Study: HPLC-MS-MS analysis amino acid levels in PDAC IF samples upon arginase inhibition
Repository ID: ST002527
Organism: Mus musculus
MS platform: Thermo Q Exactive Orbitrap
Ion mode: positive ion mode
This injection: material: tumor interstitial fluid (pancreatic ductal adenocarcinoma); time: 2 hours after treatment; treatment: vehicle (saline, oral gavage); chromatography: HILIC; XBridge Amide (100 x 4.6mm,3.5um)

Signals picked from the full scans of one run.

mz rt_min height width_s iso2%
98.975 11.35 3.9e4 83 -
166.051 11.35 3.8e4 97 -
196.952 11.38 9.0e4 79 -
167.048 11.38 5.6e4 211 -
324.158 11.38 4.5e4 58 -
181.037 11.38 3.3e4 29 -
83.063 11.38 3.1e4 23 -
184.082 11.40 1.2e5 73 -
262.050 11.40 7.0e4 43 -
323.067 11.40 6.0e4 59 -
184.045 11.40 5.4e4 56 -
149.071 11.40 4.3e4 101 -
199.001 11.43 6.7e4 205 -
218.984 11.43 4.3e4 80 -
422.194 11.43 3.2e4 56 -
149.128 11.45 2.4e5 17 -
286.248 11.45 1.6e5 73 -
434.891 11.45 9.6e4 14 -
155.087 11.45 8.4e4 68 -
279.686 11.45 6.0e4 48 -
225.132 11.45 4.4e4 27 -
417.865 11.45 4.0e4 12 -
200.996 11.45 3.4e4 80 -
279.005 11.45 3.3e4 65 -
207.124 11.45 3.2e4 76 -
237.979 11.48 2.1e5 79 -
184.066 11.48 1.2e5 26 -
302.243 11.48 4.3e4 67 -
221.149 11.48 3.7e4 32 -
367.093 11.48 3.2e4 50 -
318.300 11.51 4.2e4 79 -
344.227 11.71 3.3e4 62 -
138.116 11.73 3.6e4 17 -
188.175 11.73 3.3e4 86 -
419.315 11.76 1.1e5 184 -
204.147 11.76 7.7e4 13 -
258.004 11.76 5.8e4 21 -
240.038 11.76 5.2e4 15 -
169.097 11.76 4.7e4 115 -
122.047 11.76 4.7e4 12 -
317.058 11.76 4.1e4 15 -
60.058 11.76 4.0e4 89 -
157.170 11.76 3.2e4 86 -
134.100 11.78 6.4e5 7 -
104.992 11.78 6.0e5 42 -
260.058 11.78 6.2e4 52 -
133.102 11.78 6.1e4 6 -
170.092 11.78 5.6e4 55 -
116.075 11.78 4.4e4 12 -
130.142 11.78 4.1e4 38 -
139.123 11.78 3.5e4 9 -
133.105 11.81 2.5e5 13 -
122.079 11.81 2.4e5 6 -
133.133 11.81 1.5e5 28 -
281.127 11.81 1.3e5 25 -
316.162 11.81 1.0e5 23 -
298.096 11.81 6.5e4 52 -
301.152 11.81 6.4e4 10 -
155.079 11.81 6.2e4 31 -
282.048 11.81 6.1e4 43 -
449.244 11.81 5.1e4 28 -
168.139 11.81 4.5e4 35 -
168.123 11.81 4.0e4 92 -
387.179 11.81 3.9e4 28 -
301.084 11.81 3.3e4 15 -
137.107 11.81 3.3e4 99 -
140.087 11.83 2.8e5 7 -
140.046 11.83 2.7e5 12 -
122.034 11.83 9.1e4 12 -
60.045 11.86 8.8e5 12 -
114.091 11.86 1.4e5 105 -
345.154 11.86 1.3e5 24 -
377.176 11.86 7.3e4 20 -
180.062 11.86 5.7e4 23 -
303.108 11.86 5.3e4 38 -
93.099 11.86 4.9e4 42 -
353.131 11.86 4.8e4 34 -
258.110 11.86 4.5e4 10 -
418.242 11.86 4.1e4 34 -
341.064 11.86 3.6e4 19 -
123.055 11.88 8.5e5 179 -
121.087 11.88 4.5e5 18 -
140.168 11.88 3.3e5 6 -
140.123 11.88 1.3e5 35 -
122.134 11.88 1.3e5 7 -
140.153 11.88 1.2e5 22 -
298.022 11.88 9.4e4 28 -
202.043 11.88 9.4e4 10 -
122.069 11.88 8.9e4 28 -
171.053 11.88 8.3e4 31 -
122.121 11.88 7.7e4 9 -
338.142 11.88 6.3e4 9 -
397.104 11.88 5.3e4 23 -
122.146 11.88 4.5e4 31 -
122.114 11.88 4.4e4 7 -
116.066 11.88 3.8e4 7 -
276.040 11.88 3.2e4 10 -
134.104 11.88 3.2e4 19 -
140.088 11.91 2.7e5 31 -
361.128 11.91 1.1e5 27 -
122.068 11.91 1.0e5 13 -
190.138 11.91 9.7e4 29 -
138.101 11.91 8.6e4 28 -
77.027 11.91 6.3e4 38 -
140.881 11.91 5.8e4 19 -
322.169 11.91 5.1e4 12 -
421.149 11.91 4.9e4 25 -
140.230 11.91 4.7e4 26 -
375.097 11.91 4.3e4 19 -
160.097 11.91 3.8e4 13 -
242.284 11.91 3.4e4 85 -
178.064 11.93 8.2e5 28 -
142.112 11.93 8.1e5 34 -
200.045 11.93 7.6e5 31 -
162.090 11.93 6.6e5 29 -
323.173 11.93 5.7e5 26 -
140.100 11.93 5.2e5 13 -
205.154 11.93 3.2e5 38 -
272.197 11.93 2.1e5 25 -
198.161 11.93 2.1e5 32 -
140.118 11.93 2.0e5 16 -
122.101 11.93 1.9e5 41 -
199.143 11.93 1.5e5 26 -
456.255 11.93 1.5e5 22 -
140.095 11.93 1.5e5 15 -
133.092 11.93 1.2e5 32 -
375.122 11.93 1.0e5 20 -
193.035 11.93 8.4e4 23 -
428.286 11.93 8.2e4 28 -
140.083 11.93 6.6e4 35 -
377.101 11.93 6.1e4 15 -
273.978 11.93 5.8e4 58 -
175.144 11.93 5.3e4 25 -
399.166 11.93 5.1e4 28 -
260.066 11.93 4.6e4 19 -
419.087 11.93 4.0e4 9 -
433.330 11.93 4.0e4 105 -
320.078 11.93 3.9e4 24 -
269.107 11.93 3.7e4 25 -
133.041 11.93 3.5e4 19 -
218.018 11.93 3.3e4 15 -
291.180 11.93 3.2e4 104 -
121.094 11.96 7.8e5 42 -
339.146 11.96 1.4e5 23 -
134.094 11.96 1.1e5 34 -
317.155 11.96 9.8e4 29 -
177.060 11.96 8.4e4 25 -
120.056 11.96 6.1e4 15 -
255.058 11.96 6.0e4 62 -
317.164 11.96 3.3e4 17 -
435.060 11.96 3.2e4 16 -
89.071 11.98 5.5e4 81 -
129.066 11.98 4.4e4 52 -
183.113 11.98 3.9e4 101 -
133.105 12.00 2.2e5 12 -
139.338 12.00 7.2e4 18 -
122.122 12.00 6.3e4 17 -
123.103 12.00 5.8e4 32 -
355.119 12.00 3.3e4 18 -
409.182 12.00 3.1e4 13 -
122.089 12.03 4.9e5 32 -
140.126 12.03 3.6e5 6 -
141.114 12.03 3.2e5 31 -
122.093 12.03 2.3e5 15 -
216.019 12.03 1.8e5 31 -
133.093 12.03 1.2e5 25 -
278.205 12.03 1.1e5 19 -
122.048 12.03 9.0e4 16 -
222.098 12.03 8.9e4 40 -
122.074 12.03 8.3e4 16 -
67.042 12.03 7.3e4 43 -
272.091 12.03 6.5e4 29 -
229.095 12.03 4.1e4 19 -
257.233 12.03 4.0e4 79 -
332.135 12.03 3.5e4 10 -
117.068 12.03 3.4e4 17 -
415.131 12.03 3.3e4 19 -
279.102 12.05 5.5e5 40 -
121.087 12.05 4.5e5 21 -
140.047 12.05 3.2e5 25 -
121.100 12.05 2.7e5 42 -
74.072 12.05 1.6e5 40 -
122.035 12.05 1.2e5 21 -
478.237 12.05 6.3e4 25 -
301.190 12.05 6.0e4 22 -
276.031 12.05 5.8e4 49 -
184.097 12.05 4.9e4 22 -
174.123 12.05 4.5e4 29 -
247.178 12.05 3.7e4 22 -
256.049 12.05 3.5e4 22 -
377.119 12.05 3.5e4 22 -
70.065 12.08 6.4e5 55 -
140.115 12.08 6.2e5 34 -
140.117 12.08 2.5e5 40 -
124.089 12.08 2.3e5 31 -
238.076 12.08 1.9e5 38 -
122.092 12.08 1.7e5 35 -
104.087 12.08 1.1e5 31 -
141.112 12.08 9.9e4 34 -
122.103 12.08 9.8e4 35 -
163.111 12.08 9.6e4 23 -
260.108 12.08 9.0e4 43 -
219.081 12.08 6.9e4 59 -
359.148 12.08 5.4e4 25 -
139.123 12.08 5.1e4 43 -
185.155 12.08 4.4e4 10 -
87.092 12.08 4.1e4 104 -
206.158 12.08 3.6e4 22 -
188.175 12.08 3.5e4 19 -
60.045 12.10 9.6e5 22 -
140.098 12.10 2.7e5 19 -
140.168 12.10 2.5e5 15 -
122.110 12.10 1.6e5 7 -
91.083 12.10 1.1e5 9 -
463.260 12.10 9.1e4 25 -
139.339 12.10 8.9e4 16 -
122.076 12.10 8.4e4 20 -
324.227 12.10 7.0e4 19 -
118.075 12.10 3.5e4 12 -
122.113 12.10 3.3e4 25 -
204.220 12.10 3.3e4 58 -
122.100 12.13 1.9e5 9 -
185.034 12.13 5.8e4 26 -
134.117 12.13 4.6e4 38 -
242.284 12.13 3.6e4 12 -
170.118 12.13 3.6e4 21 -
185.092 12.15 7.6e4 163 -
130.090 12.15 7.4e4 22 -
147.046 12.15 6.2e4 28 -
368.132 12.15 5.3e4 22 -
138.115 12.15 4.5e4 49 -
185.110 12.15 4.2e4 13 -
179.128 12.15 3.9e4 19 -
129.067 12.18 7.2e4 49 -
140.132 12.18 6.1e4 16 -
368.192 12.18 6.0e4 28 -
191.166 12.18 4.6e4 22 -
123.088 12.18 4.6e4 32 -
143.081 12.18 4.5e4 6 -
309.165 12.18 4.5e4 43 -
105.110 12.18 3.7e4 20 -
207.109 12.20 4.9e5 31 -
260.196 12.20 3.8e5 22 -
185.118 12.20 3.3e5 16 -
187.131 12.20 1.8e5 25 -
138.105 12.20 1.4e5 26 -
189.167 12.20 1.3e5 22 -
167.103 12.20 1.2e5 32 -
185.115 12.20 1.1e5 19 -
186.133 12.20 7.2e4 34 -
321.130 12.20 3.5e4 17 -
301.169 12.20 3.2e4 25 -
147.106 12.22 2.8e5 22 -
140.090 12.22 2.5e5 10 -
286.213 12.22 2.4e5 21 -
122.093 12.22 1.5e5 15 -
140.048 12.22 1.2e5 36 -
147.104 12.22 1.0e5 28 -
330.177 12.22 9.8e4 28 -
147.178 12.22 7.4e4 28 -
185.140 12.22 7.4e4 22 -
147.092 12.22 7.0e4 30 -
185.098 12.22 6.8e4 29 -
144.138 12.22 6.2e4 20 -
223.024 12.22 5.7e4 31 -
120.069 12.22 5.1e4 113 -
372.346 12.22 4.3e4 101 -
229.103 12.22 3.7e4 12 -
154.123 12.25 8.4e5 31 -
79.990 12.25 8.2e5 32 -
294.227 12.25 8.2e4 23 -
163.133 12.25 7.6e4 167 -
131.083 12.25 6.7e4 36 -
112.076 12.25 5.1e4 12 -
352.159 12.25 4.2e4 36 -
184.130 12.27 5.3e5 29 -
223.083 12.27 4.4e5 31 -
154.130 12.27 2.0e5 31 -
190.157 12.27 1.1e5 24 -
199.091 12.27 7.2e4 34 -
157.131 12.27 5.2e4 30 -
344.227 12.27 4.3e4 15 -
183.120 12.27 4.1e4 25 -
148.110 12.30 3.3e5 30 -
136.100 12.30 1.3e5 30 -
169.094 12.30 9.6e4 31 -
185.069 12.30 8.8e4 24 -
324.159 12.30 8.8e4 40 -
155.120 12.30 7.4e4 19 -
185.219 12.30 7.1e4 22 -
163.107 12.30 6.3e4 35 -
143.117 12.30 4.8e4 19 -
243.099 12.30 3.8e4 36 -
227.175 12.30 3.4e4 21 -
207.050 12.32 2.1e5 34 -
90.094 12.32 2.1e5 33 -
245.081 12.32 1.7e5 34 -
140.045 12.32 1.0e5 12 -
286.107 12.32 8.4e4 39 -
101.107 12.32 8.2e4 18 -
155.134 12.32 8.1e4 21 -
130.081 12.32 7.2e4 16 -
215.064 12.32 6.9e4 28 -
162.126 12.32 6.8e4 16 -
99.092 12.32 5.1e4 40 -
177.109 12.32 3.7e4 19 -
185.059 12.32 3.6e4 21 -
147.125 12.32 3.4e4 15 -
84.081 12.35 8.8e5 37 -
185.134 12.35 2.2e5 23 -
185.155 12.35 7.2e4 16 -
60.057 12.35 3.8e4 25 -
89.091 12.35 3.6e4 28 -
144.102 12.37 1.0e5 36 -
162.112 12.39 2.4e5 25 -
191.076 12.39 2.1e5 34 -
204.123 12.39 9.8e4 10 -
132.077 12.39 7.8e4 20 -
245.065 12.39 7.4e4 31 -
294.121 12.39 4.9e4 18 -
210.267 12.39 4.3e4 83 -
162.132 12.42 3.3e5 30 -
369.249 12.42 3.2e5 22 -
80.049 12.42 9.4e4 42 -
147.121 12.42 6.8e4 34 -
85.084 12.42 4.6e4 18 -
140.128 12.44 9.3e4 12 -
122.135 12.44 3.8e4 12 -
105.110 12.44 3.2e4 20 -
147.108 12.47 1.3e5 15 -
433.330 12.55 4.0e4 44 -
209.128 12.55 3.8e4 26 -
185.120 12.57 1.5e5 12 -
146.170 12.57 3.4e4 26 -
262.050 12.60 3.1e4 74 -
434.312 12.62 5.2e4 10 -
375.097 12.64 3.5e4 51 -
141.114 12.67 6.8e4 6 -
148.116 12.70 8.1e5 9 -
140.103 12.74 2.0e5 18 -
159.149 12.77 6.4e4 49 -
146.171 12.77 3.3e4 27 -
123.055 12.79 7.8e5 12 -
140.103 12.79 1.5e5 11 -
325.160 12.79 1.2e5 23 -
141.114 12.79 5.0e4 14 -
140.089 12.82 4.6e4 23 -
175.144 12.95 6.9e5 26 -
258.004 12.95 3.4e4 49 -
193.154 12.97 1.3e5 15 -
140.103 12.97 1.2e5 14 -
123.055 13.02 7.3e5 21 -
122.102 13.13 3.5e4 17 -
119.118 13.23 4.2e4 41 -
298.187 13.28 8.2e4 34 -
180.904 13.28 3.7e4 133 -
129.068 13.30 5.8e4 125 -
206.152 13.45 1.9e5 26 -
123.055 13.51 6.7e5 8 -
146.171 13.61 3.2e4 43 -
123.055 13.71 6.8e5 21 -
117.113 13.74 1.6e5 126 -
153.090 13.79 2.2e5 121 -
155.087 13.84 7.6e4 121 -
146.159 14.32 3.8e4 46 -
123.055 14.47 6.9e5 8 -
186.995 14.50 3.9e4 18 -
123.055 14.75 6.3e5 6 -
74.096 14.80 9.5e5 89 -
